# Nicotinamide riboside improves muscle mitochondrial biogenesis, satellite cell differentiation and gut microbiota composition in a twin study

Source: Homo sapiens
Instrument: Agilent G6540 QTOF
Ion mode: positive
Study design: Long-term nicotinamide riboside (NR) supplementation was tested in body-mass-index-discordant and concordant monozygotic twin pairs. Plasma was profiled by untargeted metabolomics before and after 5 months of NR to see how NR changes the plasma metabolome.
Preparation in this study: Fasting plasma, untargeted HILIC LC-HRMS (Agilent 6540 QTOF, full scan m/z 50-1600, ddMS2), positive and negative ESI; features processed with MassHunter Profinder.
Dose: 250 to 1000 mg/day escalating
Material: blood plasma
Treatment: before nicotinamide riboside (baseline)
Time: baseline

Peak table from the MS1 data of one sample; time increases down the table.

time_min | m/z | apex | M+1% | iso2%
12.08 | 153.100 | 5.4e2 | - | -
12.08 | 343.295 | 4.7e2 | - | -
12.08 | 341.131 | 4.7e2 | - | -
12.08 | 283.173 | 3.8e2 | - | -
12.09 | 195.184 | 5.8e2 | - | -
12.09 | 289.292 | 5.0e2 | - | -
12.09 | 396.356 | 5.0e2 | - | -
12.09 | 268.225 | 4.2e2 | - | -
12.09 | 263.083 | 3.9e2 | - | -
12.10 | 155.118 | 6.9e2 | - | -
12.10 | 256.266 | 6.7e2 | - | -
12.10 | 149.069 | 5.0e2 | - | -
12.10 | 563.468 | 4.8e2 | - | -
12.11 | 209.165 | 8.8e2 | - | -
12.11 | 305.268 | 4.5e2 | - | -
12.11 | 392.287 | 4.5e2 | - | -
12.11 | 59.060 | 4.2e2 | - | -
12.11 | 141.104 | 4.0e2 | - | -
12.11 | 306.281 | 4.0e2 | - | -
12.12 | 786.202 | 4.5e2 | - | -
12.12 | 366.323 | 4.0e2 | - | -
12.13 | 157.170 | 1.0e3 | - | -
12.13 | 214.180 | 1.0e3 | - | -
12.13 | 251.184 | 7.0e2 | - | -
12.13 | 406.205 | 5.0e2 | - | -
12.13 | 211.170 | 4.7e2 | - | -
12.14 | 262.253 | 1.1e3 | - | -
12.14 | 352.320 | 5.8e2 | - | -
12.14 | 349.294 | 5.7e2 | - | -
12.14 | 123.055 | 5.3e2 | - | -
12.14 | 147.054 | 5.1e2 | - | -
12.14 | 396.329 | 4.5e2 | - | -
12.15 | 262.256 | 6.2e2 | - | -
12.15 | 256.226 | 6.1e2 | - | -
12.15 | 462.320 | 6.1e2 | - | -
12.15 | 176.143 | 4.8e2 | - | -
12.16 | 174.127 | 4.1e2 | - | -
12.17 | 240.197 | 4.9e2 | - | -
12.17 | 223.176 | 4.3e2 | - | -
12.17 | 760.573 | 4.0e2 | - | -
12.17 | 156.115 | 3.8e2 | - | -
12.18 | 391.342 | 9.5e2 | - | -
12.18 | 354.339 | 7.4e2 | - | -
12.18 | 385.353 | 6.9e2 | - | -
12.18 | 325.200 | 6.8e2 | - | -
12.18 | 256.174 | 6.4e2 | - | -
12.18 | 344.231 | 5.8e2 | - | -
12.18 | 498.405 | 4.7e2 | - | -
12.19 | 209.162 | 5.9e2 | - | -
12.19 | 115.087 | 5.8e2 | - | -
12.19 | 141.101 | 5.7e2 | - | -
12.19 | 169.133 | 5.2e2 | - | -
12.19 | 542.430 | 5.1e2 | - | -
12.19 | 311.185 | 4.7e2 | - | -
12.20 | 176.141 | 6.1e2 | - | -
12.20 | 169.087 | 5.0e2 | - | -
12.20 | 268.228 | 3.8e2 | - | -
12.21 | 365.342 | 6.8e2 | - | -
12.21 | 312.160 | 6.7e2 | - | -
12.21 | 680.515 | 5.1e2 | - | -
12.21 | 156.140 | 4.7e2 | - | -
12.22 | 229.199 | 1.4e3 | - | -
12.22 | 230.176 | 5.7e2 | - | -
12.22 | 142.123 | 5.3e2 | - | -
12.22 | 184.144 | 5.2e2 | - | -
12.22 | 711.210 | 4.3e2 | - | -
12.23 | 149.023 | 5.0e2 | - | -
12.23 | 528.430 | 4.8e2 | - | -
12.24 | 193.145 | 8.0e2 | - | -
12.24 | 323.293 | 4.8e2 | - | -
12.24 | 297.243 | 4.6e2 | - | -
12.24 | 325.205 | 4.5e2 | - | -
12.24 | 110.061 | 4.4e2 | - | -
12.24 | 558.440 | 3.8e2 | - | -
12.26 | 251.155 | 5.7e2 | - | -
12.27 | 133.077 | 7.2e2 | - | -
12.27 | 228.230 | 5.7e2 | - | -
12.27 | 365.347 | 5.5e2 | - | -
12.27 | 318.024 | 4.7e2 | - | -
12.27 | 240.203 | 4.6e2 | - | -
12.27 | 356.312 | 4.0e2 | - | -
12.28 | 198.159 | 4.9e2 | - | -
12.29 | 141.103 | 4.3e2 | - | -
12.29 | 352.316 | 4.0e2 | - | -
12.30 | 300.201 | 5.5e2 | - | -
12.30 | 150.076 | 4.4e2 | - | -
12.30 | 267.175 | 4.1e2 | - | -
12.30 | 239.208 | 3.8e2 | - | -
12.31 | 131.081 | 4.6e2 | - | -
12.31 | 508.544 | 3.9e2 | - | -
12.32 | 306.278 | 4.5e2 | - | -
12.32 | 210.162 | 4.2e2 | - | -
12.32 | 251.182 | 4.2e2 | - | -
12.32 | 313.329 | 4.0e2 | - | -
12.33 | 396.358 | 6.9e2 | - | -
12.33 | 147.054 | 6.4e2 | - | -
12.33 | 272.258 | 5.6e2 | - | -
12.33 | 199.179 | 4.2e2 | - | -
12.33 | 392.346 | 4.0e2 | - | -
12.34 | 322.285 | 9.4e2 | - | -
12.34 | 166.127 | 4.1e2 | - | -
12.35 | 352.323 | 4.7e2 | - | -
12.35 | 272.186 | 4.6e2 | - | -
12.36 | 170.128 | 6.8e2 | - | -
12.36 | 156.138 | 5.3e2 | - | -
12.37 | 227.171 | 1.5e3 | - | -
12.37 | 297.241 | 4.7e2 | - | -
12.38 | 256.228 | 4.8e2 | - | -
12.38 | 208.135 | 4.8e2 | - | -
12.38 | 172.956 | 4.4e2 | - | -
12.38 | 366.320 | 4.4e2 | - | -
12.38 | 172.133 | 4.3e2 | - | -
12.39 | 337.326 | 7.2e2 | - | -
12.39 | 169.089 | 3.8e2 | - | -
12.40 | 319.287 | 6.2e2 | - | -
12.40 | 379.306 | 5.2e2 | - | -
12.40 | 211.172 | 5.1e2 | - | -
12.40 | 394.315 | 4.4e2 | - | -
12.40 | 116.070 | 3.8e2 | - | -
12.41 | 167.117 | 6.1e2 | - | -
12.42 | 133.077 | 4.3e2 | - | -
12.42 | 235.131 | 4.1e2 | - | -
12.43 | 172.095 | 5.9e2 | - | -
12.43 | 714.585 | 4.0e2 | - | -
12.44 | 174.128 | 4.2e2 | - | -
12.44 | 115.086 | 4.2e2 | - | -
12.46 | 267.172 | 4.6e2 | - | -
12.47 | 193.142 | 7.4e2 | - | -
